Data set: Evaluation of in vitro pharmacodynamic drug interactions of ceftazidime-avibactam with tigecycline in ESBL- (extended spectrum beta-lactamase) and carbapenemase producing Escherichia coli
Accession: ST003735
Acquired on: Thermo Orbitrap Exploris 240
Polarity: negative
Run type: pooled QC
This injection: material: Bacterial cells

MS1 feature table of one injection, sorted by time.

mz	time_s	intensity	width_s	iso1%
96.0092	86	1.7e5	7	-
74.0248	86	1.5e5	7	-
150.0311	86	1.0e5	11	-
337.1847	86	9.5e4	13	-
197.0583	86	8.9e4	10	-
139.0515	86	8.5e4	16	-
201.1134	86	5.0e5	4	-
690.5069	86	4.8e5	9	-
305.2158	86	4.4e5	14	-
271.2281	86	3.7e5	9	-
431.2112	86	2.8e5	6	-
673.4627	86	2.2e5	8	-
323.1689	86	1.8e5	13	-
391.1535	86	1.5e5	5	-
299.2594	86	1.5e5	16	-
75.0088	86	1.4e5	15	-
140.9863	86	1.4e5	11	-
217.0032	86	1.2e5	6	-
376.1828	86	1.1e5	4	-
182.9888	86	1.0e5	19	-
674.9720	86	9.5e4	9	-
687.9803	87	3.0e5	20	-
117.9288	87	2.9e5	21	-
430.2351	87	1.4e5	4	-
374.2093	87	1.4e5	4	-
156.0015	87	1.3e5	20	-
397.2272	87	1.1e5	20	-
88.0041	87	9.9e4	15	-
220.1467	87	8.3e5	6	-
162.9826	87	1.1e5	11	-
587.3590	88	1.5e6	4	43
329.1528	88	7.9e5	6	20
375.1796	88	3.5e5	6	-
700.9880	88	3.2e5	20	-
191.1080	88	3.1e5	3	-
134.8649	88	2.7e5	5	-
356.1721	88	2.3e5	6	-
499.2372	88	2.3e5	6	-
389.1644	88	1.9e5	5	-
199.1341	88	1.9e5	11	-
73.2947	88	1.5e5	4	-
233.1549	88	1.4e5	7	-
713.9961	88	1.3e5	16	-
405.2039	88	1.1e5	4	-
309.1706	89	1.4e6	6	20
269.2123	89	2.6e5	7	-
142.0412	89	2.1e5	8	-
205.1599	89	1.9e5	25	-
680.9729	89	1.3e5	15	-
197.1549	89	1.1e5	13	-
708.5001	89	8.2e4	3	-
715.0038	89	2.5e5	11	-
337.2058	89	1.2e5	20	-
136.8633	89	1.1e5	18	-
339.1639	89	8.5e4	8	-
311.1866	90	1.2e6	8	23
215.1654	90	2.6e5	9	-
309.1533	90	2.0e5	9	-
673.9644	90	1.9e5	9	-
158.0726	90	1.6e5	8	-
159.0314	90	1.6e5	14	-
229.1810	91	1.7e5	10	-
136.9914	91	1.7e5	21	-
241.1812	91	1.5e5	7	-
249.1134	91	1.8e6	5	17
129.0559	91	1.1e6	21	-
243.1967	91	2.9e5	7	-
270.2077	91	1.5e5	5	-
325.1483	91	1.3e5	9	-
345.1017	91	1.0e5	3	-
131.0365	92	1.7e6	6	-
185.1185	92	5.5e5	6	-
79.9438	92	3.8e5	3	-
83.0584	92	3.3e5	4	-
146.0725	92	2.5e5	10	-
295.1375	92	1.6e5	9	-
187.0978	92	1.1e5	3	-
83.1698	92	9.1e4	4	-
155.0019	93	1.7e6	5	-
236.0965	93	8.0e5	6	-
175.0627	93	3.8e5	8	-
239.1291	93	3.7e5	8	-
162.0787	93	2.3e5	8	-
160.0519	93	2.0e5	6	-
201.0784	93	1.6e5	21	-
141.0922	93	1.3e5	7	-
176.0580	93	1.2e5	18	-
227.0688	93	1.1e5	8	-
282.1110	93	9.9e4	4	-
215.0689	93	8.1e4	5	-
761.5334	93	2.0e6	5	39
717.4710	93	1.7e6	4	41
213.0896	93	1.2e6	4	8
759.5174	93	9.5e5	6	46
252.1005	93	6.2e5	4	-
237.0895	93	5.3e5	4	16
210.0787	93	4.8e5	4	-
173.0834	93	4.1e5	6	-
212.0943	93	3.9e5	7	-
227.1053	93	3.7e5	5	-
239.1052	93	3.5e5	4	-
202.0736	93	3.1e5	19	-
787.5491	93	3.0e5	8	68
214.0736	93	2.7e5	3	-
264.1003	93	2.7e5	3	-
224.0943	93	2.6e5	2	-
771.5175	93	2.5e5	4	46
249.1532	93	2.3e5	5	-
279.1602	93	2.1e5	4	-
277.1446	93	2.1e5	8	-
355.1954	93	2.0e5	4	-
279.1114	93	2.0e5	2	-
305.1271	93	2.0e5	3	-
228.0892	93	1.9e5	5	-
743.4868	93	1.8e5	4	-
226.0849	93	1.8e5	3	-
238.0847	93	1.8e5	6	-
295.1551	93	1.8e5	7	-
191.0940	93	1.8e5	4	-
240.1006	93	1.8e5	7	-
255.1002	93	1.7e5	16	-
241.1206	93	1.5e5	9	-
291.1113	93	1.2e5	4	-
164.0832	93	1.0e5	9	-
691.4552	94	1.7e6	4	36
171.0679	94	1.5e6	4	-
198.0787	94	9.9e5	3	-
225.0896	94	9.4e5	4	-
705.4708	94	5.8e5	4	46
161.0835	94	5.0e5	5	-
183.0678	94	4.9e5	4	-
174.0787	94	4.3e5	15	-
707.4866	94	4.0e5	4	-
211.0739	94	4.0e5	4	-
731.4866	94	4.0e5	4	47
196.0631	94	3.9e5	6	-
341.1796	94	3.6e5	4	-
189.0784	94	3.6e5	6	-
188.0943	94	3.3e5	4	-
845.6573	94	3.1e5	4	61
216.0892	94	2.8e5	10	-
266.1161	94	2.6e5	4	-
204.0893	94	2.5e5	10	-
201.0896	94	2.5e5	7	-
199.0740	94	2.4e5	10	-
156.0569	94	2.4e5	4	-
789.5283	94	2.3e5	3	-
241.0542	94	1.9e5	3	-
645.4500	94	1.9e5	3	-
81.0459	94	1.8e5	13	-
275.0114	94	1.5e5	8	-
291.1638	94	1.5e5	4	-
679.4552	94	1.4e5	3	-
280.1317	94	1.3e5	15	-
281.1426	94	1.2e5	8	-
174.0675	94	1.2e5	21	-
133.0521	94	2.1e6	3	-
92.0255	94	2.1e6	4	-
157.0522	94	1.8e6	4	-
109.0408	94	1.8e6	3	-
186.0787	94	1.7e6	7	-
172.0630	94	1.6e6	4	-
130.0412	94	1.5e6	3	-
163.0628	94	1.5e6	4	-
118.0412	94	1.4e6	4	-
121.0521	94	1.3e6	4	-
159.0678	94	1.3e6	8	-
120.0568	94	1.2e6	4	-
124.0518	94	1.2e6	4	-
132.0569	94	1.2e6	8	-
255.1240	94	1.1e6	5	-
147.0678	94	1.1e6	8	-
200.9996	94	1.1e6	3	-
67.0302	94	9.6e5	5	-
194.9739	94	8.9e5	5	-
108.0205	94	7.4e5	4	-
116.0255	94	6.7e5	4	-
205.0732	94	6.4e5	6	-
184.0630	94	6.3e5	6	-
105.0460	94	6.2e5	3	-
134.0361	94	5.8e5	5	-
327.1640	94	5.5e5	3	-
136.0518	94	5.4e5	3	-
66.0179	94	5.2e5	5	-
104.0256	94	4.8e5	10	-
665.4397	94	4.2e5	4	30
144.0569	94	4.2e5	5	-
138.0674	94	4.1e5	8	-
158.0474	94	3.9e5	8	-
185.0831	94	3.8e5	4	-
190.0736	94	3.8e5	5	-
110.0361	94	3.5e5	4	-
123.0565	94	3.4e5	4	-
149.0471	94	3.2e5	6	-
135.0678	94	3.2e5	3	-
150.0674	94	3.1e5	4	-
146.0555	94	2.9e5	4	-
108.0568	94	2.8e5	3	-
187.0742	94	2.8e5	5	-
761.4973	94	2.8e5	3	-
